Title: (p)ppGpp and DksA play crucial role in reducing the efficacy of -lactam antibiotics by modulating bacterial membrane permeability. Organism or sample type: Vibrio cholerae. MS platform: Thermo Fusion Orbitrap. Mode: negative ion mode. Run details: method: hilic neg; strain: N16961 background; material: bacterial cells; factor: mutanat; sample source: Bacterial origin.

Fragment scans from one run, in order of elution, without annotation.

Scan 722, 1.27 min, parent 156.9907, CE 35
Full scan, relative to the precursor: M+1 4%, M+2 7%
59.014 = 100

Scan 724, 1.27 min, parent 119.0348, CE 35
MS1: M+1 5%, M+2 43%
59.014 = 100

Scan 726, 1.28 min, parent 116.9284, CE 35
54.054 = 2
59.013 = 11
71.034 = 3
99.925 = 100
116.928 = 71

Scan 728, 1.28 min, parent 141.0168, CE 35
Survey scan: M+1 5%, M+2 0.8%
59.014 = 100

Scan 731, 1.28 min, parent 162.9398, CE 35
54.077 = 3
61.988 = 100
91.055 = 5
159.105 = 4

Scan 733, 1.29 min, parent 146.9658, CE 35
61.988 = 100
99.008 = 11
117.978 = 3
142.980 = 4

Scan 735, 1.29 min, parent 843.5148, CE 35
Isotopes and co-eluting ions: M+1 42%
78.959 = 17
85.063 = 4
108.981 = 3
149.981 = 5
149.989 = 4
150.003 = 5
150.010 = 4
152.995 = 41
153.067 = 5
192.899 = 4
197.056 = 6
228.256 = 4
253.217 = 50
254.219 = 4
255.233 = 100
256.237 = 5
313.924 = 4
389.209 = 7
391.225 = 27
409.236 = 7
574.750 = 3
645.449 = 68
645.545 = 4

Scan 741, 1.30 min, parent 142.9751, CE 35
59.014 = 100

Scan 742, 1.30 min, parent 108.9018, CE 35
52.680 = 65
53.264 = 70
61.067 = 100
67.788 = 69
71.526 = 78
92.593 = 70
93.893 = 66
100.383 = 68
101.784 = 68

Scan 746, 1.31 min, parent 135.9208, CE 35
53.192 = 9
53.602 = 9
57.778 = 10
61.988 = 100
77.796 = 8
77.868 = 8
95.181 = 9
100.926 = 9
102.177 = 10

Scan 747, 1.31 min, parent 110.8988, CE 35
50.030 = 100
51.481 = 83
52.138 = 78
53.473 = 96
60.381 = 83
61.106 = 97
65.436 = 77
69.652 = 100
74.821 = 80
99.013 = 88
104.942 = 98
109.224 = 90

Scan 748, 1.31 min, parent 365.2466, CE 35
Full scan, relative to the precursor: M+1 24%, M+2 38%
52.069 = 86
60.957 = 100
109.975 = 89
112.859 = 91
205.032 = 86
249.720 = 79
294.132 = 92

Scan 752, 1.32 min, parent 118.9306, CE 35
59.014 = 100

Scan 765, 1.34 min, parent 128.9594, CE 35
79.700 = 100
90.304 = 75
91.404 = 77
96.181 = 90
105.413 = 75
116.025 = 76

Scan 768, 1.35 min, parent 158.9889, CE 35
59.014 = 100
60.017 = 3
61.018 = 5
99.925 = 4
116.928 = 10

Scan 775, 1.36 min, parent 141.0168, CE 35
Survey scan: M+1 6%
59.014 = 100
78.919 = 6

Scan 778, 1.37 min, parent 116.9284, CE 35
59.013 = 21
82.937 = 5
99.925 = 100
116.928 = 63

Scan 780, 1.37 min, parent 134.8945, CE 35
59.014 = 6
91.055 = 5
99.925 = 33
107.050 = 5
134.894 = 100

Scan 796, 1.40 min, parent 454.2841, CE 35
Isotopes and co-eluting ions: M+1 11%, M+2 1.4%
78.959 = 13
140.012 = 7
196.038 = 11
197.041 = 6
198.042 = 5
214.048 = 2
255.233 = 82
256.236 = 100
257.239 = 92
454.284 = 47

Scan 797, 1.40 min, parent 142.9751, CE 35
59.014 = 100
80.917 = 6

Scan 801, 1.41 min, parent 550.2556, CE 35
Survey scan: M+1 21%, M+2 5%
78.959 = 4
140.011 = 3
152.996 = 3
196.037 = 8
214.048 = 3
253.217 = 7
255.233 = 100
256.236 = 5
450.262 = 3
452.278 = 54
453.282 = 4

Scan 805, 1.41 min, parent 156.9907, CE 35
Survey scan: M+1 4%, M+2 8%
59.014 = 100

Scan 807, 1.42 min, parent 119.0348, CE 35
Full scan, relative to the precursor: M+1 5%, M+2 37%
59.014 = 100

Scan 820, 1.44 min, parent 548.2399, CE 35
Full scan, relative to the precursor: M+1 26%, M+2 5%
84.070 = 4
105.123 = 4
149.971 = 4
149.978 = 5
149.985 = 5
149.991 = 7
150.005 = 5
150.011 = 5
196.038 = 6
207.770 = 5
253.217 = 100
339.810 = 4
342.832 = 5
384.698 = 5
450.263 = 46
531.147 = 5

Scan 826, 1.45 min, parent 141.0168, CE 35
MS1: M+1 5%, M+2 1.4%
59.014 = 100
78.919 = 5

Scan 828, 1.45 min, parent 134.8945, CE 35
59.013 = 11
99.925 = 38
134.894 = 100

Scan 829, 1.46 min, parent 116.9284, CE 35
59.013 = 7
99.925 = 100
111.873 = 3
116.928 = 71

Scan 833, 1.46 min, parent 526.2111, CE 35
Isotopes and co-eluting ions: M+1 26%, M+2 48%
102.102 = 6
108.901 = 15
110.899 = 13
196.038 = 9
214.010 = 6
253.217 = 20
255.233 = 100
274.221 = 7
288.208 = 7
300.822 = 8
450.261 = 13
452.278 = 69
463.169 = 9
488.802 = 9

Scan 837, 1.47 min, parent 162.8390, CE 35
61.988 = 41
65.890 = 21
81.992 = 20
82.988 = 24
142.858 = 23
149.989 = 27
162.839 = 100

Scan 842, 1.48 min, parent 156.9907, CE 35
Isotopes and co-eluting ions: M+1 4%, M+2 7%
59.014 = 100
